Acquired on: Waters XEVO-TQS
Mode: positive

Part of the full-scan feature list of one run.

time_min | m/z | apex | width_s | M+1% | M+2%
8.59 | 331.556 | 9.3e6 | 35 | - | -
8.61 | 328.675 | 1.1e8 | 33 | - | -
8.61 | 329.315 | 9.2e7 | 35 | - | -
8.61 | 331.364 | 2.7e7 | 35 | - | -
8.61 | 251.195 | 2.7e7 | 36 | - | -
8.61 | 250.619 | 2.3e7 | 37 | - | -
8.61 | 329.571 | 2.2e7 | 35 | - | -
8.61 | 253.052 | 2.2e7 | 38 | - | -
8.61 | 252.796 | 2.1e7 | 36 | - | -
8.61 | 252.860 | 2.1e7 | 36 | - | -
8.61 | 331.428 | 2.1e7 | 28 | - | -
8.61 | 252.988 | 2.0e7 | 35 | - | -
8.61 | 253.244 | 1.9e7 | 36 | - | -
8.61 | 252.604 | 1.7e7 | 35 | - | -
8.61 | 330.020 | 1.4e7 | 35 | - | -
8.61 | 174.927 | 1.2e7 | 30 | - | -
8.61 | 253.372 | 1.1e7 | 37 | - | -
8.61 | 326.370 | 1.1e7 | 33 | - | -
8.61 | 174.863 | 1.1e7 | 37 | - | -
8.61 | 305.111 | 9.5e6 | 36 | - | -
8.61 | 304.983 | 8.4e6 | 39 | - | -
8.61 | 305.239 | 8.4e6 | 42 | - | -
8.61 | 331.941 | 8.0e6 | 25 | - | -
8.62 | 251.131 | 3.1e7 | 37 | - | -
8.62 | 328.099 | 1.5e7 | 32 | - | -
8.64 | 326.690 | 1.2e8 | 35 | - | -
8.64 | 327.330 | 9.7e7 | 34 | - | -
8.64 | 329.443 | 4.5e7 | 33 | - | -
8.64 | 330.724 | 3.9e7 | 35 | - | -
8.64 | 322.144 | 1.1e7 | 44 | - | -
8.64 | 321.952 | 1.0e7 | 43 | - | -
8.66 | 326.562 | 9.6e7 | 33 | - | -
8.66 | 329.379 | 7.0e7 | 34 | - | -
8.66 | 330.980 | 4.5e7 | 35 | - | -
8.66 | 331.172 | 4.4e7 | 34 | - | -
8.66 | 330.916 | 4.4e7 | 34 | - | -
8.66 | 331.044 | 4.3e7 | 36 | - | -
8.66 | 329.635 | 2.0e7 | 33 | - | -
8.66 | 327.779 | 1.6e7 | 32 | - | -
8.66 | 327.843 | 1.5e7 | 38 | - | -
8.67 | 250.427 | 9.0e6 | 38 | - | -
8.69 | 322.016 | 1.0e7 | 35 | - | -
8.69 | 321.760 | 8.4e6 | 38 | - | -
8.71 | 328.291 | 1.2e7 | 35 | - | -
8.71 | 322.080 | 9.8e6 | 44 | - | -
8.76 | 177.041 | 9.2e6 | 77 | - | -
8.77 | 226.285 | 2.4e7 | 17 | - | -
8.77 | 226.029 | 2.2e7 | 18 | - | -
8.77 | 226.093 | 2.2e7 | 16 | - | -
8.77 | 226.413 | 2.2e7 | 15 | - | -
8.77 | 226.349 | 2.2e7 | 16 | - | -
8.77 | 225.965 | 2.1e7 | 17 | - | -
8.77 | 225.901 | 2.1e7 | 17 | - | -
8.77 | 225.709 | 1.4e7 | 14 | - | -
8.77 | 278.986 | 1.0e7 | 55 | - | -
8.79 | 225.645 | 1.1e7 | 18 | - | -
8.79 | 278.730 | 9.7e6 | 101 | - | -
8.86 | 226.157 | 2.3e7 | 16 | - | -
8.86 | 225.837 | 2.0e7 | 14 | - | -
8.86 | 225.773 | 1.6e7 | 15 | - | -
8.86 | 606.486 | 1.4e7 | 57 | - | -
8.86 | 226.542 | 1.2e7 | 18 | - | -
8.86 | 610.135 | 1.2e7 | 45 | - | -
8.86 | 279.242 | 9.9e6 | 77 | - | -
8.87 | 226.221 | 2.3e7 | 18 | - | -
8.89 | 609.623 | 1.9e7 | 52 | - | -
8.89 | 226.477 | 1.6e7 | 15 | - | -
8.89 | 226.670 | 8.3e6 | 20 | - | -
8.91 | 606.678 | 1.0e7 | 58 | - | -
8.91 | 226.606 | 9.9e6 | 17 | - | -
8.96 | 610.071 | 1.1e7 | 53 | - | -
8.96 | 610.199 | 1.1e7 | 57 | - | -
8.97 | 608.919 | 2.2e7 | 58 | - | -
8.99 | 604.309 | 1.3e8 | 62 | - | -
8.99 | 604.245 | 1.3e8 | 58 | - | -
8.99 | 604.373 | 1.3e8 | 65 | - | -
8.99 | 604.437 | 1.3e8 | 63 | - | -
8.99 | 604.117 | 1.3e8 | 62 | - | -
8.99 | 604.501 | 1.3e8 | 58 | - | -
8.99 | 604.693 | 1.0e8 | 52 | - | -
8.99 | 609.239 | 2.9e7 | 56 | - | -
8.99 | 609.303 | 2.8e7 | 46 | - | -
8.99 | 609.559 | 2.3e7 | 53 | - | -
8.99 | 609.751 | 1.7e7 | 46 | - | -
8.99 | 609.687 | 1.6e7 | 53 | - | -
9.02 | 387.326 | 8.0e6 | 16 | - | -
9.04 | 603.861 | 9.2e7 | 51 | - | -
9.04 | 605.077 | 7.1e7 | 53 | - | -
9.04 | 605.205 | 6.5e7 | 56 | - | -
9.04 | 603.797 | 5.7e7 | 45 | - | -
9.04 | 605.910 | 2.5e7 | 49 | - | -
9.04 | 605.974 | 2.2e7 | 51 | - | -
9.04 | 606.294 | 1.8e7 | 49 | - | -
9.04 | 606.230 | 1.6e7 | 49 | - | -
9.06 | 603.989 | 1.3e8 | 58 | - | -
9.06 | 603.925 | 1.2e8 | 58 | - | -
9.06 | 604.821 | 8.0e7 | 52 | - | -
9.06 | 604.885 | 7.7e7 | 54 | - | -
9.06 | 605.013 | 6.8e7 | 54 | - | -
9.06 | 605.141 | 6.5e7 | 52 | - | -
